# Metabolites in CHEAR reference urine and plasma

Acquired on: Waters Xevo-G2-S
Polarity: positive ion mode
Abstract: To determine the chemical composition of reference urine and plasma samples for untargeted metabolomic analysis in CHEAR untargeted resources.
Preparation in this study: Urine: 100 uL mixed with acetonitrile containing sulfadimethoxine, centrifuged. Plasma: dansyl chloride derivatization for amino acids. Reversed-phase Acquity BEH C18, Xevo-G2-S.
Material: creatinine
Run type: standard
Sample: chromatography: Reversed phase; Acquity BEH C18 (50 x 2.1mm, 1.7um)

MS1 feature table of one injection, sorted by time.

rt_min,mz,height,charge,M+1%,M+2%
0.11,112.018,9.4e1,-,-,-
0.11,565.572,3.4e1,-,-,-
0.14,380.215,2.0e1,-,-,-
0.16,664.478,5.9e1,-,-,-
0.17,722.495,2.3e1,-,-,-
0.19,103.954,8.2e1,-,-,-
0.19,141.995,7.4e1,-,-,-
0.19,722.519,3.2e1,-,-,-
0.19,765.594,2.1e1,-,-,-
0.21,537.550,5.2e1,-,-,-
0.21,143.950,3.8e1,-,-,-
0.21,955.125,2.8e1,-,-,-
0.22,141.984,1.2e2,-,-,-
0.22,780.552,5.3e1,-,-,-
0.24,102.130,8.6e1,-,-,-
0.24,140.986,6.5e1,-,-,-
0.24,577.384,3.4e1,-,-,-
0.26,280.107,2.9e1,-,-,-
0.28,839.102,3.8e1,-,-,-
0.29,838.625,3.7e1,-,-,-
0.31,184.997,8.7e1,-,-,-
0.33,112.011,4.0e1,-,-,-
0.33,781.057,2.4e1,-,-,-
0.33,185.167,2.3e1,-,-,-
0.33,868.645,1.9e1,-,-,-
0.35,279.100,1.5e2,-,-,-
0.35,280.095,5.5e1,-,-,-
0.36,186.980,1.1e2,-,-,-
0.36,139.998,9.8e1,-,-,-
0.36,700.484,3.5e1,-,-,-
0.38,780.569,4.7e1,-,-,-
0.38,778.200,2.4e1,-,-,-
0.40,131.542,8.5e1,-,-,-
0.40,132.531,7.2e1,-,-,-
0.40,185.996,2.4e1,-,-,-
0.42,788.543,4.2e1,-,-,-
0.43,279.082,1.5e2,-,-,-
0.43,131.546,4.1e1,-,-,-
0.45,565.558,5.1e1,-,-,-
0.47,141.987,1.4e2,-,-,-
0.48,139.993,1.3e2,-,-,-
0.48,607.390,1.2e2,-,-,-
0.48,565.539,3.9e1,-,-,-
0.48,186.982,3.9e1,-,-,-
0.48,722.476,1.9e1,-,-,-
0.50,102.128,7.2e1,-,-,-
0.52,139.984,1.3e2,-,-,-
0.53,184.981,5.8e1,-,-,-
0.58,730.516,3.8e1,-,-,-
0.64,139.975,7.3e1,-,-,-
0.67,642.476,8.1e1,-,-,-
0.67,868.137,3.6e1,-,-,-
0.72,701.182,3.9e1,-,-,-
0.74,751.532,1.0e2,-,-,-
0.74,723.026,6.1e1,-,-,-
0.74,868.119,3.5e1,-,-,-
0.76,780.548,8.6e1,-,-,-
0.76,642.490,5.5e1,-,-,-
0.78,720.205,9.2e1,-,-,-
0.78,719.861,7.1e1,-,-,-
0.79,577.419,1.2e2,-,-,-
0.79,810.055,6.1e1,-,-,-
0.79,636.439,5.6e1,-,-,-
0.79,642.784,4.8e1,-,-,-
0.81,781.036,8.5e1,-,-,-
0.81,510.401,5.6e1,-,-,-
0.81,739.876,5.4e1,-,-,-
0.81,636.473,4.2e1,-,-,-
0.83,780.560,1.0e2,1,76,-
0.83,664.947,7.6e1,-,-,-
0.83,312.077,5.3e1,-,-,-
0.83,739.227,3.6e1,-,-,-
0.84,797.250,8.2e1,-,-,-
0.84,954.670,8.0e1,-,-,-
0.84,809.602,7.1e1,-,-,-
0.84,896.659,6.6e1,-,-,-
0.84,606.459,5.7e1,-,-,-
0.84,839.599,4.3e1,-,-,-
0.86,758.909,5.4e1,-,-,-
0.86,758.559,5.4e1,-,-,-
0.86,606.427,4.5e1,-,-,-
0.88,984.198,4.6e1,-,-,-
0.88,739.576,4.1e1,-,-,-
0.88,132.533,3.8e1,-,-,-
0.89,636.460,3.8e1,-,-,-
0.89,681.820,3.8e1,-,-,-
0.91,286.906,1.2e2,-,-,-
0.91,102.125,1.0e2,-,-,-
0.91,111.013,6.1e1,-,-,-
0.91,875.025,5.5e1,-,-,-
0.93,700.833,7.9e1,-,-,-
0.93,700.524,7.4e1,-,-,-
0.93,730.526,7.4e1,-,-,-
0.93,751.558,4.2e1,-,-,-
0.94,720.195,7.6e1,-,-,-
0.94,720.168,5.8e1,-,-,-
0.97,752.048,6.9e1,-,-,-
0.97,838.604,6.1e1,-,-,-
0.97,664.470,5.1e1,-,-,-
0.98,722.488,9.7e1,-,-,-
